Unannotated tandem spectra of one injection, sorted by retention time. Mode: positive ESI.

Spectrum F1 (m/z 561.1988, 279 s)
peaks = [
    (197.0110,26.1),
    (215.0230,29.0),
    (261.1093,25.9),
    (295.0840,50.3),
    (296.0852,10.6),
    (313.0966,52.6),
    (314.0979,11.2),
    (323.0804,100.0),
    (324.0836,23.1),
    (341.0880,71.6)
]

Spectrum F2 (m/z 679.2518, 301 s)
peaks = [
    (247.0835,4.2),
    (285.1007,2.9),
    (337.1024,62.5),
    (338.1047,15.6),
    (351.2146,4.4),
    (353.2276,8.3),
    (365.1339,100.0),
    (366.1378,23.2),
    (367.1128,8.2),
    (387.2016,4.8)
]

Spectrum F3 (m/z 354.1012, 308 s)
peaks = [
    (105.0342,42.2),
    (117.0705,40.9),
    (125.0923,20.8),
    (135.0482,23.3),
    (149.0588,21.4),
    (197.0111,32.6),
    (215.0163,49.5),
    (267.1241,40.4),
    (354.1033,100.0)
]

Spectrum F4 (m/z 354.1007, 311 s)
peaks = [
    (93.0706,79.5),
    (149.0612,100.0),
    (179.0019,68.4),
    (215.0217,69.2),
    (354.1042,71.0)
]

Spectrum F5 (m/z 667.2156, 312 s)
peaks = [
    (337.1034,85.1),
    (338.1066,13.2),
    (339.1124,2.5),
    (353.0988,100.0),
    (354.1023,18.9),
    (355.1022,2.2)
]

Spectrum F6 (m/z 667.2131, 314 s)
peaks = [
    (227.1428,6.1),
    (335.1814,3.4),
    (335.2169,6.5),
    (337.1030,78.2),
    (338.1056,15.1),
    (353.0984,100.0),
    (354.1013,15.7),
    (549.2300,6.9),
    (609.2488,13.0),
    (610.2462,2.7)
]

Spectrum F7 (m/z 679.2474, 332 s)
peaks = [
    (337.1033,49.3),
    (338.1086,10.9),
    (365.1349,100.0),
    (365.1985,3.0),
    (366.1378,19.5),
    (367.1410,3.6),
    (367.1790,3.6),
    (385.1907,6.2),
    (409.1596,2.9),
    (677.4365,2.8)
]

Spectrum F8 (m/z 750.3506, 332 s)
peaks = [
    (169.0999,13.4),
    (195.1149,21.9),
    (253.1589,60.0),
    (313.1784,51.3),
    (373.1967,18.8),
    (409.1610,23.1),
    (515.2198,14.0),
    (575.2440,31.3),
    (635.2695,36.8),
    (695.2885,100.0)
]

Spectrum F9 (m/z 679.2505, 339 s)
peaks = [
    (217.0464,2.7),
    (337.1049,53.9),
    (338.1057,9.5),
    (365.1350,100.0),
    (365.1960,2.5),
    (366.1398,19.3),
    (367.1345,2.6)
]

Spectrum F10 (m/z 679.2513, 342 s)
peaks = [
    (184.0741,2.9),
    (335.2206,4.3),
    (337.1044,53.5),
    (338.1042,11.1),
    (365.1353,100.0),
    (366.0997,3.6),
    (366.1392,20.7),
    (367.1418,3.5),
    (367.2168,2.4),
    (677.3975,2.7)
]

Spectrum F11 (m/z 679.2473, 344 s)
peaks = [
    (184.0741,2.9),
    (337.1046,64.3),
    (338.1057,14.0),
    (365.1353,100.0),
    (366.0948,2.8),
    (366.1399,27.9),
    (367.1393,3.9),
    (367.2096,4.0),
    (385.1903,2.9),
    (677.4518,2.9)
]

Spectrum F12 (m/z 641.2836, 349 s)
peaks = [
    (227.1271,52.9),
    (245.0690,8.8),
    (263.0798,24.4),
    (337.1013,12.9),
    (415.1640,10.8),
    (453.1772,79.7),
    (454.1810,21.5),
    (471.1908,35.4),
    (472.1891,9.2),
    (641.2845,100.0)
]

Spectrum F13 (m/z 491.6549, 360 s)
peaks = [
    (105.0335,29.6),
    (149.0593,52.1),
    (215.0220,8.9),
    (285.0630,7.7),
    (334.0954,100.0),
    (335.0987,12.7),
    (371.0797,12.0),
    (389.0896,7.7),
    (475.1058,29.4),
    (476.1093,7.8)
]

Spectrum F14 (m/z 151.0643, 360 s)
peaks = [
    (77.0396,21.6),
    (78.0428,2.5),
    (95.0495,27.5),
    (96.0529,3.4),
    (105.0354,100.0),
    (106.0382,16.6),
    (149.0592,17.7)
]

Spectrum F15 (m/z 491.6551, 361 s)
peaks = [
    (105.0336,32.1),
    (149.0591,58.3),
    (215.0222,10.4),
    (285.0641,8.1),
    (334.0958,100.0),
    (335.0981,13.1),
    (371.0803,12.5),
    (389.0902,8.8),
    (475.1061,30.3),
    (476.1096,8.2)
]

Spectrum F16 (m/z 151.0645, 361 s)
peaks = [
    (77.0395,20.1),
    (95.0494,27.0),
    (96.0524,3.5),
    (105.0352,100.0),
    (106.0382,16.5),
    (149.0594,17.5)
]

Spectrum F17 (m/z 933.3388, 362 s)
peaks = [
    (469.0469,7.7),
    (619.2237,100.0),
    (620.2274,34.7),
    (621.2253,11.0),
    (622.2269,2.4),
    (637.2340,9.2),
    (638.2369,3.4)
]

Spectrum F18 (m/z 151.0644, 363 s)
peaks = [
    (77.0397,20.5),
    (78.0427,2.7),
    (95.0493,26.4),
    (96.0528,3.2),
    (105.0355,100.0),
    (106.0383,14.7),
    (149.0591,19.8)
]

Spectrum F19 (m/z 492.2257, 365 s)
peaks = [
    (105.0336,28.5),
    (149.0593,49.0),
    (215.0221,8.6),
    (285.0630,6.8),
    (334.0956,100.0),
    (335.0988,10.7),
    (371.0801,11.8),
    (389.0900,8.6),
    (475.1062,28.6),
    (476.1097,7.4)
]

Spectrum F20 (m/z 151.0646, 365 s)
peaks = [
    (77.0393,19.3),
    (95.0492,29.6),
    (96.0525,3.3),
    (105.0354,100.0),
    (106.0378,16.6),
    (149.0594,18.7)
]

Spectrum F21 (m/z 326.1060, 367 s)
peaks = [
    (95.0511,5.1),
    (95.0878,4.6),
    (105.0332,65.9),
    (106.0374,4.9),
    (149.0592,100.0),
    (150.0622,6.9),
    (181.0354,6.6),
    (199.0445,15.5),
    (225.0587,6.4),
    (226.0603,6.2)
]

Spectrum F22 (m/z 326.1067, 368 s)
peaks = [
    (93.0711,4.7),
    (105.0337,69.0),
    (106.0392,4.9),
    (149.0591,100.0),
    (150.0611,6.9),
    (199.0466,15.3),
    (200.0475,4.6),
    (225.0611,5.9),
    (303.0701,6.6)
]

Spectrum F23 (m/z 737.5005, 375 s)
peaks = [
    (337.1073,1.5),
    (421.1759,1.4),
    (421.2527,2.2),
    (445.2131,2.3),
    (614.2745,1.5),
    (674.2939,3.5),
    (734.3239,8.0),
    (735.3359,1.9),
    (735.4874,3.2),
    (737.5006,100.0)
]

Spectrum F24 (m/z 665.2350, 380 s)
peaks = [
    (337.1046,65.9),
    (338.1077,14.0),
    (339.1099,2.1),
    (351.1200,100.0),
    (352.1240,21.5),
    (353.1287,2.3),
    (371.2090,2.1)
]

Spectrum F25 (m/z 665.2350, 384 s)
peaks = [
    (335.2183,4.2),
    (337.1036,83.1),
    (338.1089,14.7),
    (351.1187,100.0),
    (352.1236,23.0),
    (353.1251,6.6),
    (369.1947,3.5),
    (371.2053,3.8),
    (622.0270,3.7),
    (663.4302,31.2)
]

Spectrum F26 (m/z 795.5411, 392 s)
peaks = [
    (337.1054,2.3),
    (365.1390,1.7),
    (793.4730,2.8),
    (793.9843,1.3),
    (795.5424,100.0)
]

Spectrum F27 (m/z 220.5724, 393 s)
peaks = [
    (77.0390,15.2),
    (95.0499,21.0),
    (105.0336,78.7),
    (150.9848,23.5),
    (160.9928,10.8),
    (168.9951,17.5),
    (179.0019,37.8),
    (197.0127,59.8),
    (198.0156,6.4),
    (215.0226,100.0)
]

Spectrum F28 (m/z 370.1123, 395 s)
peaks = [
    (105.0337,100.0),
    (106.0359,10.4),
    (136.9998,9.7),
    (163.0751,38.6),
    (209.0267,9.0),
    (212.9856,6.9),
    (253.0172,10.9),
    (262.9964,6.8)
]

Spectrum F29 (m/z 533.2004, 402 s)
peaks = [
    (105.0336,77.1),
    (163.0750,91.4),
    (301.1088,33.3),
    (362.1270,100.0),
    (363.1304,13.0),
    (381.0996,13.7),
    (399.1114,49.1),
    (503.1379,99.9),
    (504.1410,30.6),
    (521.1476,33.9)
]

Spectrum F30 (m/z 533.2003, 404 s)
peaks = [
    (105.0336,85.6),
    (163.0750,100.0),
    (215.0221,13.6),
    (301.1087,32.5),
    (362.1271,87.6),
    (381.1009,18.7),
    (399.1113,57.8),
    (503.1377,93.0),
    (504.1411,27.9),
    (521.1484,31.0)
]

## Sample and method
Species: Homo sapiens
MS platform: maXis
Preparation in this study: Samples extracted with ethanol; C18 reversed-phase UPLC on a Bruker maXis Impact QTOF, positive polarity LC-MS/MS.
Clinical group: healthy late preterm infant
Material: skin swab
Method: C18 RP-UPLC maXis Impact positive mode
Accession: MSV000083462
